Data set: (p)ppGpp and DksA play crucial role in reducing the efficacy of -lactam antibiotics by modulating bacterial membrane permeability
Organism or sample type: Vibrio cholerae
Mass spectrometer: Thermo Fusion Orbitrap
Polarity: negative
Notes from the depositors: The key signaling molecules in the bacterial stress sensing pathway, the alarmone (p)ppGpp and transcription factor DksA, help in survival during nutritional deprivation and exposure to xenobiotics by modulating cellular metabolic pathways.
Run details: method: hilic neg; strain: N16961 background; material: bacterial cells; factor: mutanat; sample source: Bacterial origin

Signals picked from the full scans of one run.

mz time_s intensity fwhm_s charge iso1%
254.0802 200 3.4e4 9 - -
304.0476 200 2.4e4 39 - -
593.1132 200 1.8e4 35 1 19
667.0460 200 1.4e4 35 - -
646.0676 200 1.3e4 35 - -
160.0614 200 9.1e3 7 - -
686.0201 200 8.9e3 35 - -
267.0278 200 7.7e3 28 - -
403.3068 200 6.8e3 27 - -
222.0633 200 6.5e3 27 - -
870.8568 200 6.5e3 25 - -
352.0512 200 6.4e3 37 - -
108.0206 200 5.8e3 46 - -
482.9261 200 5.3e3 14 - -
159.1025 200 4.9e3 37 - -
367.0553 200 4.9e3 27 - -
438.9832 201 2.6e4 41 - -
718.9966 201 2.3e4 35 - -
426.9648 201 1.6e4 37 - -
345.0014 201 8.6e3 35 - -
211.0013 201 8.4e3 14 - -
794.9264 201 7.6e3 19 - -
327.0293 203 2.0e4 37 - -
796.9049 203 9.4e3 27 - -
472.8974 203 9.2e3 30 - -
500.8976 203 8.2e3 39 - -
326.0357 203 7.1e3 37 - -
650.0435 203 7.0e3 32 - -
447.0538 203 7.0e3 32 - -
745.0201 203 6.8e3 30 - -
740.9784 203 6.2e3 21 - -
300.8695 203 5.0e3 14 - -
156.0665 203 4.7e3 16 - -
376.9829 205 5.6e4 43 - -
758.9494 205 1.7e4 37 - -
648.0463 205 1.4e4 35 - -
684.0230 205 1.3e4 35 - -
522.9448 205 1.1e4 37 - -
433.0382 205 1.0e4 34 - -
794.9080 205 8.6e3 32 - -
167.0210 205 6.2e3 16 - -
595.1102 205 6.1e3 28 - -
641.0979 205 6.0e3 30 - -
267.1241 207 2.0e4 27 - -
152.9957 207 1.8e4 7 - -
463.0278 207 1.7e4 37 - -
267.1197 207 8.6e3 19 - -
380.9773 207 8.1e3 39 - -
989.0761 207 5.7e3 21 - -
379.9834 207 5.3e3 18 - -
747.0175 207 5.3e3 19 - -
632.0724 207 5.1e3 28 - -
647.0609 208 3.6e4 35 1 24
190.9518 208 1.9e4 11 - -
671.0875 208 1.6e4 35 - -
951.1007 208 1.4e4 32 1 53
440.9807 208 1.1e4 37 - -
496.9888 208 9.7e3 12 - -
721.9783 208 9.2e3 32 - -
122.0327 208 8.0e3 211 - -
760.9467 208 7.9e3 27 - -
742.9756 208 7.3e3 34 - -
719.9996 208 6.3e3 32 - -
459.0329 208 6.2e3 11 - -
279.8580 208 5.8e3 11 - -
705.0193 208 5.1e3 28 - -
427.9153 208 4.7e3 27 - -
449.0121 210 3.5e4 37 1 16
423.0562 210 2.6e4 12 1 19
174.9779 210 7.6e3 11 - -
397.0800 210 7.5e3 39 - -
710.0384 210 6.7e3 34 - -
987.0767 210 6.7e3 23 - -
636.1062 210 5.9e3 30 - -
546.9891 210 5.1e3 34 - -
277.8609 210 4.8e3 9 - -
645.0639 212 5.0e4 35 - -
99.0086 212 3.4e4 18 - -
915.1228 212 1.5e4 32 1 42
163.0400 212 1.5e4 28 - -
265.9196 212 1.2e4 16 - -
268.2354 212 1.0e4 16 - -
512.9157 212 7.8e3 37 - -
155.0461 212 7.3e3 18 - -
366.0475 212 5.9e3 25 - -
118.0409 212 5.4e3 23 - -
127.0511 212 5.2e3 12 - -
658.0750 212 5.1e3 27 - -
349.0767 214 4.5e4 37 - -
877.1682 214 4.5e4 32 1 38
685.0168 214 4.0e4 35 - -
649.0403 214 3.2e4 35 - -
803.2356 214 3.0e4 30 1 35
841.1912 214 2.7e4 32 1 34
557.1365 214 2.6e4 34 1 25
267.0205 214 2.6e4 34 - -
265.9165 214 1.9e4 11 - -
173.0567 214 1.9e4 19 - -
687.0141 214 1.3e4 32 - -
879.1442 214 1.2e4 30 - -
706.9988 214 1.1e4 34 - -
672.3579 214 7.4e3 23 - -
372.2142 214 7.0e3 25 - -
419.0224 214 5.3e3 34 - -
183.1026 214 4.8e3 23 - -
105.0191 216 4.5e4 7 - -
344.0068 216 1.6e4 37 - -
839.2121 216 1.5e4 19 1 29
188.0928 216 9.9e3 9 - -
598.1503 216 9.9e3 32 - -
282.0847 216 5.7e3 34 - -
266.8146 216 5.3e3 12 - -
344.1829 216 4.9e3 18 - -
633.0661 217 9.6e3 34 - -
187.1088 217 8.0e3 41 - -
456.0790 219 3.0e4 12 - -
418.1231 219 2.4e4 14 - -
631.0691 219 2.2e4 35 - -
657.0720 219 2.0e4 35 - -
917.1217 219 8.7e3 23 - -
724.1597 219 7.4e3 7 - -
350.0801 219 7.3e3 32 - -
265.0584 219 5.6e3 25 - -
798.0917 219 5.0e3 11 - -
144.0301 219 4.8e3 25 - -
231.1351 221 3.4e4 12 - -
720.9754 221 3.0e4 35 - -
187.0976 221 1.6e4 16 - -
492.0556 221 1.5e4 14 - -
834.0693 221 1.1e4 12 - -
540.0405 221 9.7e3 11 - -
532.0089 221 7.5e3 11 - -
534.1706 221 6.4e3 12 - -
191.0210 221 5.8e3 30 - -
796.1132 221 5.7e3 7 - -
530.0117 223 1.6e4 16 - -
603.9621 223 1.4e4 12 - -
528.0326 223 1.4e4 12 - -
377.9862 223 8.0e3 41 - -
550.0142 223 7.5e3 9 - -
836.0671 223 6.4e3 11 - -
565.9883 224 2.9e4 11 - -
567.9855 224 2.0e4 12 - -
131.0348 224 1.7e4 21 - -
601.9650 224 1.2e4 12 - -
641.9184 224 9.0e3 12 - -
562.8043 224 8.4e3 9 - -
639.9212 224 7.3e3 9 - -
530.0292 224 7.1e3 16 - -
603.9445 224 7.0e3 12 - -
436.9386 224 4.9e3 7 - -
715.8504 226 9.7e3 11 - -
717.8478 226 7.8e3 7 - -
99.0450 226 6.1e3 60 - -
435.2697 226 5.0e3 34 - -
296.1002 228 2.4e4 32 - -
391.0212 228 9.8e3 71 - -
208.0476 228 9.2e3 21 - -
127.0763 228 6.5e3 112 - -
562.8608 228 6.5e3 12 - -
662.4773 228 6.1e3 19 - -
158.1266 228 5.6e3 178 - -
339.0476 228 5.1e3 9 - -
297.9074 230 5.5e4 18 1 10
248.0192 230 2.3e4 25 - -
151.0389 230 2.3e4 25 - -
317.9102 230 2.1e4 18 - -
283.9306 230 1.0e4 18 - -
291.9623 230 9.2e3 14 - -
301.9021 230 8.2e3 16 - -
209.9978 230 7.0e3 12 - -
229.0485 230 6.6e3 11 - -
350.0510 230 6.4e3 28 - -
331.9807 230 6.3e3 16 - -
635.6063 230 4.7e3 9 - -
335.8813 231 5.3e4 18 - -
333.8841 231 5.1e4 16 - -
279.0391 231 4.3e4 9 - -
259.9516 231 2.7e4 16 - -
243.9776 231 1.9e4 16 - -
208.0008 231 1.8e4 19 - -
267.0930 231 1.8e4 14 - -
281.0362 231 1.6e4 11 - -
180.0162 231 1.3e4 19 - -
560.8634 231 1.1e4 11 - -
321.9043 231 1.0e4 18 - -
164.8393 231 7.4e3 16 - -
107.0362 231 7.1e3 14 - -
321.9519 231 6.9e3 16 - -
303.9333 231 6.1e3 12 - -
360.9031 231 6.0e3 12 - -
234.0036 233 3.7e4 18 - -
319.9072 233 2.5e4 18 - -
337.8786 233 2.1e4 16 - -
261.9486 233 1.9e4 16 - -
281.9335 233 1.7e4 18 - -
245.9746 233 1.2e4 14 - -
218.0296 233 1.1e4 19 - -
373.8372 233 1.0e4 16 - -
309.9336 233 8.9e3 14 - -
